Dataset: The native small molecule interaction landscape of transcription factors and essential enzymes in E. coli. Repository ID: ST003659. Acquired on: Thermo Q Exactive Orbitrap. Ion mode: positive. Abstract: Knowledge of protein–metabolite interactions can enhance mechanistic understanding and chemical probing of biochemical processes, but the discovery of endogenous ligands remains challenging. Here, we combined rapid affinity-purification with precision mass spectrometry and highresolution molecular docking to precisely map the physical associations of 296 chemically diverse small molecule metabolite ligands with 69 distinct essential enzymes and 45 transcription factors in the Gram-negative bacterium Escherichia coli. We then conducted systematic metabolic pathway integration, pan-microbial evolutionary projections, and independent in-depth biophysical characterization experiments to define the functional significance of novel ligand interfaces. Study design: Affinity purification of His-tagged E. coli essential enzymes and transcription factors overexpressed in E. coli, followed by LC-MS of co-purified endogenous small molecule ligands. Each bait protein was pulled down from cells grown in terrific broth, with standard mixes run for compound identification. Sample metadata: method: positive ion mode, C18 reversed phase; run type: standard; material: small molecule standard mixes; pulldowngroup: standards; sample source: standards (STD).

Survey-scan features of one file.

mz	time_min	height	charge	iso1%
408.229	4.10	7.0e4	-	-
498.307	4.10	5.8e4	-	-
463.269	4.10	3.6e4	-	-
300.233	4.10	3.1e4	-	-
241.141	4.12	1.9e5	-	-
307.094	4.12	1.6e5	-	-
375.215	4.12	5.5e4	-	-
320.165	4.12	4.5e4	-	-
305.174	4.12	4.4e4	-	-
261.185	4.13	1.9e5	-	-
262.087	4.13	1.5e5	-	-
518.270	4.13	1.0e5	-	-
369.228	4.13	7.9e4	-	-
391.274	4.13	7.4e4	-	-
273.110	4.13	7.1e4	-	-
351.217	4.13	5.8e4	-	-
309.083	4.13	5.2e4	-	-
355.070	4.13	4.9e4	-	-
281.154	4.13	4.6e4	-	-
251.143	4.13	4.3e4	-	-
304.098	4.13	3.9e4	-	-
355.154	4.13	3.9e4	-	-
225.091	4.13	3.7e4	-	-
231.175	4.13	3.6e4	-	-
265.143	4.13	3.4e4	-	-
247.113	4.13	3.3e4	-	-
183.175	4.13	3.0e4	-	-
365.195	4.13	3.0e4	-	-
199.097	4.13	2.5e4	-	-
173.133	4.13	2.3e4	-	-
183.081	4.15	1.8e5	-	-
356.244	4.15	1.7e5	-	-
219.091	4.15	1.7e5	-	-
343.157	4.15	1.6e5	-	-
258.222	4.15	1.5e5	-	-
219.102	4.15	1.5e5	-	-
295.067	4.15	1.4e5	-	-
339.179	4.15	1.4e5	-	-
247.083	4.15	1.2e5	-	-
375.183	4.15	1.1e5	-	-
263.058	4.15	1.1e5	-	-
509.221	4.15	1.1e5	-	-
233.106	4.15	1.0e5	-	-
253.052	4.15	9.7e4	-	-
342.228	4.15	9.2e4	-	-
411.111	4.15	9.2e4	-	-
530.270	4.15	8.7e4	-	-
299.184	4.15	8.7e4	-	-
171.138	4.15	8.5e4	-	-
162.015	4.15	8.3e4	-	-
201.042	4.15	7.5e4	-	-
401.082	4.15	7.3e4	-	-
201.080	4.15	6.9e4	-	-
424.119	4.15	6.7e4	-	-
365.105	4.15	6.3e4	-	-
367.121	4.15	6.3e4	-	-
290.082	4.15	6.2e4	-	-
248.082	4.15	6.0e4	-	-
181.050	4.15	6.0e4	-	-
280.097	4.15	5.4e4	-	-
235.139	4.15	4.2e4	-	-
362.983	4.15	4.1e4	-	-
276.103	4.15	4.1e4	-	-
400.249	4.15	3.9e4	-	-
261.099	4.15	3.8e4	-	-
193.087	4.15	3.4e4	-	-
252.077	4.15	2.9e4	-	-
205.970	4.15	2.3e4	-	-
269.978	4.17	1.9e5	-	-
386.248	4.17	1.2e5	-	-
348.160	4.17	1.1e5	-	-
163.112	4.17	7.8e4	-	-
199.076	4.17	7.4e4	-	-
177.091	4.17	6.0e4	-	-
349.163	4.17	5.1e4	-	-
454.296	4.17	4.2e4	-	-
217.159	4.17	4.1e4	-	-
271.190	4.17	2.7e4	-	-
187.148	4.17	2.3e4	-	-
485.239	4.19	1.8e5	1	31
217.122	4.19	1.2e5	-	-
467.229	4.19	1.1e5	-	-
319.136	4.19	9.5e4	-	-
344.165	4.19	8.7e4	-	-
400.285	4.19	7.6e4	-	-
449.149	4.19	5.0e4	-	-
438.243	4.19	4.4e4	-	-
285.206	4.19	2.8e4	-	-
233.115	4.20	8.6e4	-	-
421.285	4.20	8.3e4	-	-
289.216	4.20	4.4e4	-	-
381.192	4.20	3.4e4	-	-
327.089	4.22	1.7e5	-	-
351.177	4.22	8.8e4	-	-
316.097	4.22	6.9e4	-	-
277.159	4.22	6.3e4	-	-
237.057	4.24	1.8e5	-	-
287.117	4.24	1.7e5	-	-
318.149	4.24	1.6e5	1	33
283.083	4.24	1.6e5	-	-
375.308	4.24	1.6e5	-	-
255.068	4.24	1.5e5	-	-
275.050	4.24	1.2e5	-	-
325.149	4.24	1.2e5	-	-
453.253	4.24	1.2e5	-	-
358.108	4.24	1.2e5	-	-
459.196	4.24	1.2e5	-	-
344.092	4.24	1.2e5	-	-
191.162	4.24	1.2e5	-	-
312.102	4.24	1.1e5	-	-
271.139	4.24	1.1e5	-	-
330.113	4.24	1.0e5	-	-
243.069	4.24	9.2e4	-	-
284.081	4.24	7.8e4	-	-
298.087	4.24	7.5e4	-	-
349.199	4.24	6.8e4	-	-
259.190	4.24	6.6e4	-	-
360.160	4.24	6.3e4	-	-
269.175	4.24	6.1e4	-	-
347.120	4.24	5.9e4	-	-
468.230	4.24	5.8e4	-	-
301.094	4.24	5.8e4	-	-
292.170	4.24	5.7e4	-	-
177.128	4.24	5.7e4	-	-
326.082	4.24	5.5e4	-	-
253.128	4.24	5.4e4	-	-
337.163	4.24	4.6e4	-	-
225.132	4.24	4.3e4	-	-
353.063	4.24	4.0e4	-	-
404.156	4.24	3.7e4	-	-
503.262	4.24	3.3e4	-	-
178.123	4.24	2.2e4	-	-
306.290	4.25	8.9e4	-	-
395.115	4.25	7.9e4	-	-
267.159	4.25	7.6e4	-	-
445.259	4.25	5.1e4	-	-
258.207	4.25	5.0e4	-	-
341.196	4.25	4.9e4	-	-
313.238	4.25	4.6e4	-	-
282.170	4.25	4.2e4	-	-
308.165	4.27	1.8e5	-	-
252.123	4.27	1.4e5	-	-
163.148	4.27	1.4e5	-	-
287.162	4.27	1.2e5	-	-
306.191	4.27	1.2e5	-	-
269.211	4.27	1.2e5	-	-
201.112	4.27	1.1e5	-	-
311.147	4.27	1.0e5	-	-
423.245	4.27	6.0e4	-	-
286.238	4.27	4.5e4	-	-
337.108	4.27	3.4e4	-	-
161.060	4.27	2.8e4	-	-
355.121	4.27	2.4e4	-	-
259.167	4.29	1.2e5	-	-
339.254	4.29	1.1e5	-	-
409.229	4.29	1.1e5	-	-
193.159	4.29	9.1e4	-	-
172.170	4.29	5.1e4	-	-
233.190	4.29	3.6e4	-	-
210.973	4.29	2.5e4	-	-
220.051	4.29	2.0e4	-	-
432.239	4.31	1.6e5	1	26
253.180	4.31	1.6e5	-	-
460.270	4.31	1.2e5	-	-
441.209	4.31	9.3e4	-	-
281.139	4.31	6.1e4	-	-
197.118	4.31	5.3e4	-	-
335.221	4.31	4.5e4	-	-
377.231	4.31	3.7e4	-	-
280.189	4.31	3.1e4	-	-
295.117	4.31	3.0e4	-	-
254.212	4.31	2.8e4	-	-
159.066	4.31	2.0e4	-	-
327.123	4.33	8.4e4	-	-
353.194	4.33	4.3e4	-	-
395.148	4.33	3.1e4	-	-
213.113	4.33	2.3e4	-	-
282.884	4.33	2.1e4	-	-
400.264	4.34	1.4e5	-	-
333.206	4.34	1.2e5	1	21
331.191	4.34	7.6e4	-	-
323.185	4.34	5.7e4	-	-
273.110	4.34	5.6e4	-	-
159.117	4.34	5.4e4	-	-
220.146	4.34	4.4e4	-	-
281.211	4.34	4.0e4	-	-
229.180	4.34	3.3e4	-	-
189.164	4.34	3.2e4	-	-
187.148	4.34	3.1e4	-	-
173.133	4.34	2.8e4	-	-
207.102	4.34	2.2e4	-	-
205.087	4.34	1.8e4	-	-
249.113	4.34	1.7e4	-	-
161.133	4.36	1.7e5	-	-
179.143	4.36	1.4e5	-	-
175.148	4.36	1.0e5	-	-
251.164	4.36	7.1e4	-	-
241.056	4.36	6.1e4	-	-
205.159	4.36	5.8e4	-	-
397.203	4.36	5.5e4	-	-
